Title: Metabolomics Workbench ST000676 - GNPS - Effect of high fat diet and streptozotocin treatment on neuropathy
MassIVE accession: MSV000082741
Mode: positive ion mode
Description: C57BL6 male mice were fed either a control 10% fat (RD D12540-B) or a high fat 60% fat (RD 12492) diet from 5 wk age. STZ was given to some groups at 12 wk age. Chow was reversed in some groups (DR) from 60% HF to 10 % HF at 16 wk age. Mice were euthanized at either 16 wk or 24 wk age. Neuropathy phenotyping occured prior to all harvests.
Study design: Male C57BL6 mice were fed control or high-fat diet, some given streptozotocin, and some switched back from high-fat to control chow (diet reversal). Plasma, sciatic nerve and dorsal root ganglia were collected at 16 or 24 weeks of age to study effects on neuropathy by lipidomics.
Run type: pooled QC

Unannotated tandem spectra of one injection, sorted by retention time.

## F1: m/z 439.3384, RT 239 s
peak_mz = 151.1502; relInt = 6 | peak_mz = 281.2451; relInt = 11 | peak_mz = 333.3105; relInt = 41 | peak_mz = 351.3217; relInt = 34 | peak_mz = 351.3363; relInt = 4 | peak_mz = 398.1174; relInt = 9 | peak_mz = 439.3332; relInt = 100

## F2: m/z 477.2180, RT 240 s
peak_mz = 59.0586; relInt = 5 | peak_mz = 117.0119; relInt = 8 | peak_mz = 165.0389; relInt = 4 | peak_mz = 183.0415; relInt = 37 | peak_mz = 229.0029; relInt = 39 | peak_mz = 379.1091; relInt = 7 | peak_mz = 379.1215; relInt = 6 | peak_mz = 417.1747; relInt = 7 | peak_mz = 435.1649; relInt = 100 | peak_mz = 435.1863; relInt = 10

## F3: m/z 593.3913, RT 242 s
peak_mz = 59.0596; relInt = 1 | peak_mz = 59.0688; relInt = 4 | peak_mz = 593.3962; relInt = 100

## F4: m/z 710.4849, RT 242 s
peak_mz = 59.0623; relInt = 8 | peak_mz = 710.4925; relInt = 100

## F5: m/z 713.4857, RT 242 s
peak_mz = 103.0854; relInt = 14 | peak_mz = 219.1675; relInt = 47 | peak_mz = 323.1457; relInt = 33 | peak_mz = 528.2720; relInt = 100 | peak_mz = 653.3857; relInt = 12

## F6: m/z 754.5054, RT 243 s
peak_mz = 413.2681; relInt = 19 | peak_mz = 694.3462; relInt = 100

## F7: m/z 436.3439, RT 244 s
peak_mz = 113.1324; relInt = 2 | peak_mz = 149.0216; relInt = 29 | peak_mz = 167.0323; relInt = 5 | peak_mz = 217.0540; relInt = 1 | peak_mz = 279.1458; relInt = 2 | peak_mz = 279.1635; relInt = 6 | peak_mz = 391.2862; relInt = 41 | peak_mz = 419.3441; relInt = 2 | peak_mz = 419.3788; relInt = 1 | peak_mz = 436.3429; relInt = 100

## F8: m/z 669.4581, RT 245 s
peak_mz = 59.0617; relInt = 10 | peak_mz = 59.0664; relInt = 4 | peak_mz = 184.0773; relInt = 5 | peak_mz = 219.1723; relInt = 100 | peak_mz = 279.0877; relInt = 3 | peak_mz = 596.3798; relInt = 50 | peak_mz = 652.5120; relInt = 4

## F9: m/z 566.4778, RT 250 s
peak_mz = 88.1125; relInt = 11 | peak_mz = 135.1170; relInt = 2 | peak_mz = 369.3529; relInt = 100 | peak_mz = 549.4521; relInt = 3

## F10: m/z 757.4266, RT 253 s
peak_mz = 59.0622; relInt = 2 | peak_mz = 184.0789; relInt = 2 | peak_mz = 367.2454; relInt = 1 | peak_mz = 739.5479; relInt = 3 | peak_mz = 757.4311; relInt = 100

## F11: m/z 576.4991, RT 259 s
peak_mz = 265.2207; relInt = 3 | peak_mz = 279.2290; relInt = 27 | peak_mz = 375.3214; relInt = 5 | peak_mz = 461.3633; relInt = 3 | peak_mz = 523.4500; relInt = 13 | peak_mz = 541.4413; relInt = 3 | peak_mz = 541.4814; relInt = 10 | peak_mz = 559.4736; relInt = 100 | peak_mz = 574.6871; relInt = 3 | peak_mz = 576.4975; relInt = 94

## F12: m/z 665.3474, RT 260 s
peak_mz = 88.1129; relInt = 15 | peak_mz = 119.0876; relInt = 10 | peak_mz = 133.0639; relInt = 13 | peak_mz = 235.1455; relInt = 5 | peak_mz = 237.1642; relInt = 28 | peak_mz = 243.0921; relInt = 2 | peak_mz = 411.1672; relInt = 15 | peak_mz = 440.1957; relInt = 7 | peak_mz = 545.2512; relInt = 24 | peak_mz = 665.3470; relInt = 100

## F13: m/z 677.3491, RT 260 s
peak_mz = 59.0622; relInt = 7 | peak_mz = 101.1089; relInt = 3 | peak_mz = 558.1503; relInt = 10 | peak_mz = 579.5250; relInt = 10 | peak_mz = 579.5444; relInt = 8 | peak_mz = 617.1484; relInt = 5 | peak_mz = 617.1849; relInt = 100 | peak_mz = 617.4065; relInt = 11 | peak_mz = 617.4415; relInt = 9 | peak_mz = 677.3465; relInt = 75

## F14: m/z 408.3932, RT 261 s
peak_mz = 57.0743; relInt = 2 | peak_mz = 71.0846; relInt = 3 | peak_mz = 113.1311; relInt = 4 | peak_mz = 149.0229; relInt = 100 | peak_mz = 167.0351; relInt = 15 | peak_mz = 195.1234; relInt = 2 | peak_mz = 261.1400; relInt = 3 | peak_mz = 279.1599; relInt = 12 | peak_mz = 391.2851; relInt = 57

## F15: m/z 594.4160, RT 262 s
peak_mz = 119.0847; relInt = 17 | peak_mz = 279.2592; relInt = 3 | peak_mz = 523.4608; relInt = 4 | peak_mz = 541.4843; relInt = 10 | peak_mz = 559.4716; relInt = 6 | peak_mz = 577.3938; relInt = 100 | peak_mz = 577.4207; relInt = 18 | peak_mz = 594.4138; relInt = 69

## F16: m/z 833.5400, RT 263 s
peak_mz = 184.0863; relInt = 27 | peak_mz = 219.1734; relInt = 81 | peak_mz = 413.2757; relInt = 35 | peak_mz = 414.2777; relInt = 35 | peak_mz = 524.2748; relInt = 28 | peak_mz = 542.2893; relInt = 23 | peak_mz = 686.3621; relInt = 45 | peak_mz = 704.3928; relInt = 100 | peak_mz = 742.4521; relInt = 54 | peak_mz = 760.4609; relInt = 34

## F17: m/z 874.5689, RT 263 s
peak_mz = 59.0618; relInt = 3 | peak_mz = 184.0708; relInt = 6 | peak_mz = 413.2857; relInt = 4 | peak_mz = 484.3337; relInt = 13 | peak_mz = 812.5039; relInt = 6 | peak_mz = 856.5822; relInt = 8 | peak_mz = 874.5593; relInt = 100

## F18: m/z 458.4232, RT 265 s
peak_mz = 88.1135; relInt = 85 | peak_mz = 315.1878; relInt = 53 | peak_mz = 398.2921; relInt = 100 | peak_mz = 423.3095; relInt = 52 | peak_mz = 423.3226; relInt = 31 | peak_mz = 441.3289; relInt = 81 | peak_mz = 441.3954; relInt = 32

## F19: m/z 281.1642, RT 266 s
peak_mz = 93.0344; relInt = 3 | peak_mz = 122.0289; relInt = 5 | peak_mz = 123.0325; relInt = 2 | peak_mz = 149.0230; relInt = 56 | peak_mz = 150.0263; relInt = 77 | peak_mz = 151.0282; relInt = 100 | peak_mz = 205.0888; relInt = 8 | peak_mz = 207.0889; relInt = 12 | peak_mz = 207.1007; relInt = 9

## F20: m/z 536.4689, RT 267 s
peak_mz = 102.1276; relInt = 3 | peak_mz = 281.0593; relInt = 3 | peak_mz = 501.3678; relInt = 8 | peak_mz = 519.3922; relInt = 6 | peak_mz = 536.4655; relInt = 100

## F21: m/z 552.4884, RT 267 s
peak_mz = 165.0891; relInt = 8 | peak_mz = 385.2861; relInt = 12 | peak_mz = 476.2106; relInt = 5 | peak_mz = 535.4426; relInt = 53 | peak_mz = 535.4671; relInt = 24 | peak_mz = 552.4924; relInt = 100

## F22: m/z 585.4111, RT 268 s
peak_mz = 159.1133; relInt = 2 | peak_mz = 177.0920; relInt = 6 | peak_mz = 585.4176; relInt = 100

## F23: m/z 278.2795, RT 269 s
peak_mz = 98.9763; relInt = 9 | peak_mz = 121.0266; relInt = 6 | peak_mz = 149.0228; relInt = 100 | peak_mz = 158.0146; relInt = 11 | peak_mz = 205.0877; relInt = 28 | peak_mz = 218.0323; relInt = 2 | peak_mz = 218.0667; relInt = 3 | peak_mz = 243.1096; relInt = 9 | peak_mz = 260.1650; relInt = 3

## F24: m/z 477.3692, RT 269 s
peak_mz = 59.0626; relInt = 27 | peak_mz = 165.0311; relInt = 3 | peak_mz = 335.1765; relInt = 6 | peak_mz = 361.0948; relInt = 2 | peak_mz = 361.1061; relInt = 5 | peak_mz = 376.3070; relInt = 2 | peak_mz = 417.1615; relInt = 5 | peak_mz = 429.3888; relInt = 3 | peak_mz = 436.3140; relInt = 30 | peak_mz = 477.3708; relInt = 100

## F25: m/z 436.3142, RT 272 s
peak_mz = 149.0223; relInt = 24 | peak_mz = 167.0341; relInt = 8 | peak_mz = 310.2102; relInt = 7 | peak_mz = 363.0994; relInt = 8 | peak_mz = 376.2831; relInt = 52 | peak_mz = 391.2854; relInt = 61 | peak_mz = 419.1587; relInt = 100 | peak_mz = 419.1941; relInt = 20 | peak_mz = 419.3170; relInt = 26 | peak_mz = 436.3198; relInt = 50

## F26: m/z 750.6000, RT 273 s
peak_mz = 413.2649; relInt = 100

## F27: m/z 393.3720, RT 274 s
peak_mz = 109.1002; relInt = 18 | peak_mz = 121.0242; relInt = 7 | peak_mz = 149.0226; relInt = 100 | peak_mz = 150.0260; relInt = 82 | peak_mz = 151.0291; relInt = 38 | peak_mz = 167.0363; relInt = 14 | peak_mz = 168.0368; relInt = 14 | peak_mz = 169.0367; relInt = 19 | peak_mz = 280.1634; relInt = 13 | peak_mz = 281.1681; relInt = 18

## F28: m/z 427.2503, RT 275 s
peak_mz = 59.0614; relInt = 15 | peak_mz = 111.0431; relInt = 21 | peak_mz = 162.9744; relInt = 6 | peak_mz = 164.9852; relInt = 57 | peak_mz = 179.0043; relInt = 100 | peak_mz = 194.9949; relInt = 72 | peak_mz = 247.0591; relInt = 93 | peak_mz = 247.0691; relInt = 15 | peak_mz = 261.0809; relInt = 24

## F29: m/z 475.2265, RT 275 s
peak_mz = 147.0189; relInt = 8 | peak_mz = 148.0231; relInt = 4 | peak_mz = 307.0337; relInt = 3 | peak_mz = 335.1740; relInt = 5 | peak_mz = 362.1015; relInt = 7 | peak_mz = 363.1067; relInt = 7 | peak_mz = 417.1581; relInt = 11 | peak_mz = 418.1607; relInt = 36 | peak_mz = 419.1692; relInt = 100 | peak_mz = 475.2281; relInt = 91

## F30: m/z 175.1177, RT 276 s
peak_mz = 60.0596; relInt = 9 | peak_mz = 70.0670; relInt = 49 | peak_mz = 72.0830; relInt = 2 | peak_mz = 116.0740; relInt = 12 | peak_mz = 130.0994; relInt = 13 | peak_mz = 132.9886; relInt = 3 | peak_mz = 141.0655; relInt = 1 | peak_mz = 157.1108; relInt = 3 | peak_mz = 158.0937; relInt = 7 | peak_mz = 175.1197; relInt = 100
